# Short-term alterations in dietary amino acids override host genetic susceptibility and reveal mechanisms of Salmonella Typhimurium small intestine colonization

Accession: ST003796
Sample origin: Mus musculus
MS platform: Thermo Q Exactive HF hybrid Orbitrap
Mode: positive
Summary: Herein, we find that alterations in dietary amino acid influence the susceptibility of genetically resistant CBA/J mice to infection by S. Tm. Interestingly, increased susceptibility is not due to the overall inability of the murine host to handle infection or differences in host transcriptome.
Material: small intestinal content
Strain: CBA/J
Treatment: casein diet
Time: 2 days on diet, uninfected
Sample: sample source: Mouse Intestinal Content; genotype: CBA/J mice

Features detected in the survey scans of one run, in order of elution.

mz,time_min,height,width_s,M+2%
294.1293,9.18,4.1e5,5,-
839.3626,9.19,7.6e5,5,-
70.0651,9.19,6.8e5,2,-
158.0925,9.19,2.1e6,3,-
389.6955,9.20,9.1e5,5,-
175.7075,9.20,7.7e5,6,-
434.1869,9.20,6.0e5,6,-
523.3423,9.20,3.0e6,5,-
116.0705,9.20,2.1e6,5,-
697.4536,9.20,1.6e6,5,-
174.5334,9.20,7.8e5,6,-
871.5652,9.20,5.8e5,4,-
158.0925,9.21,1.9e6,4,-
260.1717,9.21,1.7e6,5,-
811.4002,9.21,1.4e6,11,-
197.1009,9.21,9.1e5,7,-
175.1154,9.22,1.9e6,3,-
815.4617,9.22,5.6e5,6,-
371.2124,9.22,4.5e5,8,-
430.2660,9.23,4.4e5,9,-
347.1769,9.24,9.9e5,5,-
811.9020,9.24,1.1e6,11,-
490.2872,9.24,4.4e5,7,-
157.0806,9.25,1.2e6,1,-
130.0976,9.25,2.5e6,3,-
74.0964,9.26,3.6e6,8,-
415.2425,9.26,6.8e5,5,-
175.1238,9.26,9.7e5,3,-
220.0929,9.27,5.7e5,5,-
276.1191,9.28,2.7e6,6,-
618.3205,9.28,1.3e6,6,6
768.9713,9.29,4.4e5,5,-
466.2145,9.30,1.3e6,5,4
110.0712,9.30,3.7e6,10,-
235.0925,9.30,1.5e6,5,-
333.2131,9.30,1.1e6,5,-
374.2397,9.31,5.2e5,6,-
343.2088,9.31,4.5e5,7,-
360.2240,9.31,9.3e5,5,-
364.1349,9.31,9.1e5,6,-
